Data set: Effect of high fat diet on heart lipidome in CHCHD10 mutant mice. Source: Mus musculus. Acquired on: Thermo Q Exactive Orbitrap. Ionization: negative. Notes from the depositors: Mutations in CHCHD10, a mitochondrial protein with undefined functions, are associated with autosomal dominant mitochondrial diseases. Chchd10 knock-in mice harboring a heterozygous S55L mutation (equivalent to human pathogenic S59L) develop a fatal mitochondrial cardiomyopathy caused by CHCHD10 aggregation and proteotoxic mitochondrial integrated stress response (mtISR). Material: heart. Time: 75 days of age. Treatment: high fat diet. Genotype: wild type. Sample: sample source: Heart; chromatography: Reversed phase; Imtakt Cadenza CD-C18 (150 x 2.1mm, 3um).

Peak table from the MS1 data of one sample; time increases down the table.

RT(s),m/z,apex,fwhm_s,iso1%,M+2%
1193,856.504,7.7e4,10,-,-
1193,630.559,6.3e4,7,-,-
1193,550.520,6.1e4,7,-,-
1194,613.516,5.8e5,12,44,11
1194,746.514,1.1e5,15,-,-
1194,722.606,7.2e4,8,-,-
1194,890.630,7.1e4,9,-,-
1194,852.527,5.9e4,9,-,-
1194,892.556,5.9e4,13,-,-
1195,836.543,2.3e5,17,-,-
1195,811.530,2.1e5,16,-,-
1195,860.545,1.8e5,16,-,-
1195,872.655,1.4e5,15,75,-
1195,934.617,1.0e5,5,39,-
1195,1494.089,9.0e4,13,53,-
1195,914.623,8.2e4,10,-,-
1195,283.264,7.6e4,5,-,-
1195,1580.169,6.7e4,9,-,-
1195,724.528,5.9e4,5,-,-
1195,643.526,5.6e4,12,-,-
1195,626.537,5.3e4,7,-,-
1195,861.712,5.1e4,8,-,-
1197,628.553,4.3e5,10,44,-
1197,695.504,1.8e5,12,67,-
1197,789.542,1.5e5,15,-,-
1197,943.599,1.1e5,12,41,-
1197,965.620,1.1e5,6,-,-
1197,664.515,9.6e4,10,-,-
1197,862.521,8.7e4,8,-,-
1197,847.697,7.4e4,7,-,-
1197,988.582,6.8e4,9,-,-
1197,887.563,6.3e4,9,-,-
1197,784.505,5.7e4,6,-,-
1197,760.566,5.4e4,8,59,-
1198,866.629,2.9e5,21,-,-
1198,645.543,2.9e5,12,45,-
1198,896.639,1.4e5,10,-,-
1198,722.551,1.3e5,9,57,-
1198,816.620,1.2e5,8,-,-
1198,994.598,1.1e5,10,-,-
1198,618.524,9.2e4,10,42,-
1198,1572.136,7.8e4,6,-,-
1198,625.552,7.5e4,5,50,-
1198,874.579,6.1e4,10,-,-
1198,887.602,5.2e4,5,-,-
1199,825.608,2.7e5,8,82,29
1199,898.581,1.3e5,13,46,-
1199,1332.822,8.6e4,7,-,-
1199,870.564,7.5e4,8,-,-
1199,888.606,6.3e4,7,-,-
1200,810.529,2.7e5,33,-,-
1200,1564.166,2.5e5,8,90,-
1200,968.583,2.0e5,29,58,31
1200,1561.205,1.1e5,7,-,-
1200,1590.183,9.0e4,5,99,-
1200,1504.110,7.9e4,14,111,-
1200,602.891,6.6e4,10,-,-
1200,985.573,6.6e4,6,-,-
1200,696.541,6.0e4,12,-,-
1200,827.518,5.5e4,8,-,-
1200,963.644,5.3e4,7,-,-
1200,902.512,5.1e4,7,-,-
1201,622.542,5.4e5,9,45,10
1201,861.540,4.1e5,8,-,-
1201,639.532,3.8e5,9,43,-
1201,912.536,2.1e5,7,65,-
1201,1554.128,1.8e5,7,106,-
1201,840.562,1.5e5,7,-,-
1201,860.526,1.1e5,7,-,-
1201,1199.792,8.6e4,8,98,-
1201,906.517,8.3e4,6,54,-
1201,1528.109,7.4e4,6,108,-
1201,929.528,6.9e4,6,-,-
1201,690.529,5.9e4,6,-,-
1201,453.287,4.9e4,8,-,-
1202,786.527,2.3e5,9,53,-
1202,715.577,2.1e5,9,43,-
1202,584.526,2.0e5,8,28,-
1202,766.573,1.9e5,10,39,-
1202,918.660,1.9e5,10,59,-
1202,796.543,1.3e5,16,44,-
1202,790.575,1.1e5,12,-,-
1202,625.516,9.3e4,31,-,-
1202,1034.739,8.0e4,9,51,-
1202,963.493,7.5e4,6,65,-
1202,1217.785,7.2e4,6,-,-
1202,1247.307,6.9e4,7,77,85
1202,703.563,6.7e4,5,-,-
1204,1544.103,1.5e5,9,103,71
1204,767.605,1.3e5,10,60,-
1204,906.632,1.1e5,12,68,-
1204,612.514,6.9e4,12,-,-
1204,686.574,6.3e4,9,-,-
1204,1473.111,6.2e4,8,-,-
1205,1522.122,5.9e5,8,85,48
1206,782.570,1.6e5,13,49,-
1206,1496.108,1.4e5,9,80,-
1206,1464.101,1.3e5,7,112,54
1206,1488.097,1.2e5,8,-,-
1206,1529.202,1.1e5,9,63,-
1206,1474.120,1.0e5,8,50,-
1206,892.484,8.7e4,10,-,-
1206,481.333,5.8e4,22,-,-
1206,844.481,5.6e4,9,-,-
1206,632.939,5.0e4,38,-,-
1206,764.525,4.8e4,20,-,-
1207,1512.100,4.9e5,9,95,43
1207,1532.162,4.7e5,10,95,51
1207,874.511,3.1e5,9,43,-
1207,842.533,2.7e5,20,56,-
1207,1498.118,2.5e5,8,55,34
1207,931.639,2.1e5,9,53,-
1207,1540.130,1.9e5,9,102,48
1207,931.491,1.5e5,10,69,-
1207,1178.781,1.3e5,9,72,30
1207,1558.178,1.1e5,20,-,-
1207,744.005,6.6e4,7,-,-
1207,1581.083,6.3e4,5,-,-
1207,281.249,4.8e4,17,-,-
1208,1190.762,5.0e5,20,21,-
1208,828.518,3.2e5,12,-,-
1208,1161.736,2.4e5,17,60,-
1208,1520.105,1.3e5,15,111,-
1208,976.697,1.2e5,9,57,-
1208,1008.725,1.1e5,8,-,-
1208,897.517,1.1e5,15,-,-
1208,1538.116,9.4e4,14,89,-
1208,909.642,9.2e4,13,-,-
1208,755.566,8.7e4,8,-,-
1208,936.583,8.0e4,6,-,-
1208,1472.106,7.4e4,14,-,-
1208,688.529,7.3e4,12,-,-
1208,1503.184,7.0e4,14,105,106
1209,880.530,5.2e5,13,49,13
1209,802.514,2.6e5,13,62,38
1209,745.095,1.2e5,10,55,-
1209,473.283,1.1e5,23,-,-
1209,741.595,1.1e5,10,-,-
1209,948.519,1.0e5,14,84,-
1209,889.482,9.3e4,9,58,-
1209,1575.241,8.3e4,6,99,-
1209,942.502,7.2e4,8,-,-
1209,582.510,6.8e4,7,-,-
1209,936.634,5.0e4,8,-,-
1210,892.642,2.4e5,10,74,-
1210,820.548,1.6e5,15,54,-
1210,1489.106,7.9e4,9,-,-
1210,599.501,5.2e4,19,-,-
1210,864.512,4.8e4,12,-,-
1212,714.546,4.0e5,9,41,-
1212,1516.130,1.5e5,12,84,31
1212,943.673,1.2e5,12,74,-
1212,896.506,8.9e4,12,-,-
1212,1543.220,8.3e4,9,74,-
1212,675.537,6.0e4,8,-,-
1212,760.567,5.0e4,10,-,-
1212,283.264,4.8e4,12,-,-
1213,890.640,1.2e5,8,-,-
1213,833.574,9.1e4,7,-,-
1213,1547.187,7.2e4,6,-,-
1213,952.630,7.0e4,11,-,-
1213,822.634,5.4e4,7,-,-
1213,892.680,5.2e4,12,-,-
1214,1586.953,4.0e5,11,85,42
1214,820.614,1.7e5,9,53,-
1214,698.550,1.2e5,11,54,-
1215,838.560,5.4e5,13,57,16
1215,857.676,4.7e5,9,53,14
1215,910.656,4.2e5,12,-,-
1215,1152.764,2.2e5,9,66,33
1215,914.611,2.2e5,9,51,15
1215,866.630,1.6e5,9,54,-
1215,1369.859,1.6e5,9,107,40
1215,863.613,1.5e5,9,64,29
1215,1235.747,1.4e5,22,-,-
1215,855.548,1.4e5,13,59,-
1215,1002.712,6.8e4,8,-,-
1215,907.551,6.1e4,9,-,-
1215,854.533,6.0e4,11,-,-
1215,754.621,5.3e4,6,-,-
1215,1500.186,5.3e4,5,106,-
1216,1401.883,8.5e4,9,76,-
1216,1518.208,7.4e4,8,-,-
1216,917.658,7.1e4,11,-,-
1217,816.613,5.7e5,11,-,-
1217,1209.734,5.1e5,15,68,-
1217,835.637,2.4e5,7,37,-
1217,868.609,2.2e5,11,58,15
1217,873.673,1.6e5,11,69,-
1217,869.680,1.3e5,9,58,-
1217,265.148,1.2e5,14,-,-
1217,1277.721,8.1e4,9,75,-
1217,1225.706,6.6e4,14,-,-
1217,962.566,6.3e4,8,57,-
1217,918.587,5.8e4,28,-,-
1217,1163.741,5.8e4,16,-,-
1217,839.637,5.8e4,7,-,-
1217,980.196,4.9e4,5,-,-
1219,231.932,3.3e5,162,-,-
1219,634.882,2.7e5,18,42,38
1219,757.619,2.1e5,8,45,-
1219,755.580,2.0e5,12,21,-
1219,896.580,1.9e5,7,58,-
1219,852.655,1.8e5,8,71,-
1219,807.618,1.4e5,6,71,44
1219,953.622,1.4e5,11,63,-
1219,736.567,7.6e4,8,-,-
1219,603.893,6.4e4,16,-,-
1219,624.532,5.2e4,13,-,-
1220,632.886,1.1e5,14,-,-
1220,1238.770,8.2e4,28,-,-
1220,842.630,6.5e4,20,-,-
1220,600.897,6.3e4,15,-,-
1220,970.606,5.2e4,8,-,-
1221,808.588,2.0e5,11,-,-
1221,1551.225,9.8e4,9,129,79
1221,601.896,6.7e4,13,-,-
1222,894.661,2.5e5,13,57,-
1222,826.642,2.4e5,8,50,-
1222,1566.183,1.4e5,10,83,50
1222,1591.186,8.1e4,12,-,-
1222,933.540,7.5e4,10,-,-
1222,966.513,6.7e4,12,-,-
1222,989.660,6.0e4,7,-,-
1222,200.647,5.6e4,8,-,-
1222,803.659,5.1e4,10,-,-
1223,1582.158,4.9e5,8,91,43
1223,1215.774,3.7e5,21,29,-
1223,841.572,3.0e5,10,53,-
1223,862.536,2.0e5,10,-,-
1223,872.642,1.8e5,15,48,-
1223,783.636,1.6e5,9,61,-
1223,939.556,1.6e5,13,-,-
1223,766.574,1.2e5,10,35,-
1223,886.546,1.1e5,15,-,-
1223,876.550,1.0e5,9,37,-
1223,1546.120,7.0e4,12,66,108
1223,1576.229,6.7e4,6,-,-
1223,900.552,6.4e4,12,84,-
1223,960.670,5.4e4,7,-,-
1224,1558.158,3.9e5,8,94,51
1224,1577.238,1.6e5,9,97,47
1224,740.561,1.5e5,9,51,-
1224,1580.137,1.1e5,10,97,-
1224,965.659,6.1e4,8,97,-
1224,920.677,5.3e4,6,-,-
1226,914.551,4.1e5,13,50,-
1226,887.554,4.1e5,13,58,-
1226,860.600,1.1e5,10,66,-
1226,809.599,1.1e5,15,62,-
1226,1236.752,9.8e4,22,-,-
1226,965.511,8.7e4,9,-,-
1226,1006.539,7.9e4,8,66,-
1226,989.509,7.4e4,7,74,-
1226,1590.184,7.3e4,13,-,-
1227,911.651,5.6e5,22,47,14
1227,938.551,2.7e5,13,-,-
1227,819.631,2.6e5,10,37,-
1227,836.537,2.4e5,16,57,-
1227,932.537,1.4e5,14,-,-
1227,908.533,1.4e5,13,65,-
1227,982.539,1.2e5,10,65,-
1227,931.542,1.2e5,16,-,-
1227,955.541,7.9e4,13,-,-
1227,904.524,6.9e4,12,59,-
1227,976.522,6.4e4,12,53,-
1227,926.508,6.1e4,8,-,-
1227,1277.848,5.4e4,16,91,-
1228,868.645,4.2e5,10,62,-
1228,1344.119,3.4e5,7,85,48
1228,610.583,1.7e5,7,-,-
1228,1368.118,1.7e5,8,87,-
1228,1239.781,9.9e4,19,72,-
1228,979.637,9.5e4,23,72,-
1228,934.656,8.0e4,9,-,-
1228,936.631,5.0e4,8,-,-
1229,724.520,3.1e5,10,57,-
1229,751.622,2.1e5,10,38,-
1229,654.570,1.3e5,5,-,-
1229,876.716,1.2e5,10,51,-
1229,890.727,9.7e4,10,77,-
1229,930.526,7.6e4,13,-,-
1229,904.745,7.3e4,10,65,-
1229,999.528,5.0e4,10,-,-
1229,948.526,4.9e4,13,-,-
1230,858.719,6.8e4,10,63,-
1230,1167.059,6.4e4,5,-,-
1230,710.535,5.4e4,9,-,-
1230,774.580,5.4e4,14,-,-
1230,1166.056,5.3e4,7,-,-
1231,709.459,1.9e5,8,54,-
1231,689.402,1.7e5,8,45,46
1231,699.431,1.0e5,9,47,-
1231,1347.136,9.1e4,10,-,-
1231,725.380,7.7e4,7,-,-
1231,662.514,5.7e4,6,56,-
1233,820.587,3.9e5,10,58,-
1233,1016.727,3.7e5,9,64,24
1233,595.544,1.0e5,9,48,-
1233,862.657,6.8e4,5,-,-
1233,594.548,6.1e4,14,-,-
1234,1000.525,5.2e4,13,-,-
1234,1084.715,4.7e4,7,-,-
1235,865.571,4.1e5,8,41,23
1235,916.566,2.5e5,9,58,-
1235,889.570,1.9e5,9,62,-
1235,843.590,1.8e5,9,50,-
1235,940.567,1.2e5,9,52,-
1235,933.557,9.8e4,7,61,-
1235,762.603,9.3e4,10,55,-
1235,984.555,8.1e4,9,87,-
1235,894.623,6.9e4,9,61,-
1235,732.555,6.6e4,6,-,-
1235,1001.544,5.8e4,5,-,-
1235,1201.767,5.7e4,17,-,-
1235,1562.185,5.5e4,9,-,-
1235,1323.327,5.1e4,7,-,-
1236,872.580,5.2e5,10,47,19
1236,590.550,4.8e5,9,35,8
1236,662.574,3.9e5,13,47,13
1236,679.564,3.2e5,13,33,-
1236,870.652,1.5e5,14,45,-
1236,715.418,1.1e5,5,-,-
1236,712.567,1.1e5,10,-,-
1236,1372.145,9.7e4,9,101,-
1236,652.547,8.8e4,14,-,-
1236,862.551,8.6e4,13,-,-
1236,826.561,7.8e4,10,64,-
1236,910.552,7.0e4,6,-,-
1236,1586.183,5.7e4,8,-,-
1236,379.156,5.6e4,10,-,-
1236,790.576,5.4e4,6,-,-
1236,903.733,5.3e4,7,-,-
1236,736.478,5.2e4,6,-,-
1236,1079.731,5.1e4,10,-,-
1236,916.743,4.8e4,5,-,-
1237,1058.699,8.3e4,9,73,-
1237,996.617,7.3e4,12,50,-
1237,980.680,6.1e4,6,-,-
1237,658.546,5.0e4,9,-,-
1238,822.604,4.5e5,8,48,-
1238,877.629,2.6e5,14,70,18
1238,1007.700,9.0e4,7,71,-
1240,936.670,1.4e5,9,55,-
1240,889.671,1.1e5,8,-,-
1240,695.547,1.0e5,20,59,-
1240,735.474,1.0e5,9,-,-
1240,1451.861,8.3e4,5,77,-
1240,945.616,6.8e4,9,-,-
1240,801.626,6.6e4,10,76,-
1240,1400.864,5.7e4,7,75,-
1241,847.568,6.1e5,9,-,-
1241,705.580,5.0e5,9,56,13
1241,928.627,3.3e5,13,57,-
1241,841.572,1.7e5,8,-,-
1241,1370.133,1.6e5,9,70,-
1241,678.561,1.5e5,12,-,-
1241,756.580,1.5e5,8,68,-
1241,1010.641,1.4e5,10,-,-
1241,692.341,1.3e5,7,-,-
1241,777.638,1.2e5,12,-,-
1241,862.539,1.1e5,7,-,-
1241,845.649,9.9e4,5,-,-
1241,1558.155,8.0e4,13,99,-
1241,1337.865,7.4e4,8,78,-
1241,959.642,6.6e4,9,-,-
1241,1005.608,6.1e4,10,-,-
1241,651.951,6.0e4,13,-,-
1241,1009.624,6.0e4,9,-,-
1241,1055.624,5.4e4,5,-,-
1242,796.548,5.7e5,12,47,-
1242,1591.253,4.2e5,9,111,71
1242,942.652,4.1e5,10,50,18
1242,872.684,3.5e5,9,68,-
1242,902.610,3.0e5,10,48,13
1242,851.614,2.6e5,10,50,19
1242,770.533,1.8e5,10,41,-
1242,909.645,1.4e5,10,-,-
1242,864.562,1.4e5,9,-,-
1242,1508.143,1.2e5,8,75,66
1242,944.706,9.6e4,7,-,-
1242,971.653,8.5e4,8,59,-
1242,1061.640,7.9e4,8,-,-
1242,1320.116,7.8e4,9,71,-
1242,787.524,7.1e4,14,-,-
1242,858.523,6.2e4,23,-,-
1243,993.650,4.2e5,10,62,21
1243,1541.238,2.8e5,8,125,56
1243,987.635,1.8e5,9,59,-
1243,214.422,1.3e5,9,-,-
1243,1002.597,1.2e5,12,67,-
1243,998.754,1.1e5,10,69,-
1243,790.596,9.0e4,13,-,-
1243,814.543,8.0e4,12,-,-
1243,965.660,6.5e4,6,-,-
1243,858.324,6.0e4,9,-,-
1244,941.636,2.2e5,9,-,-
1244,786.521,6.5e4,12,-,-
1244,825.599,6.3e4,8,-,-
1244,214.672,6.0e4,8,-,-
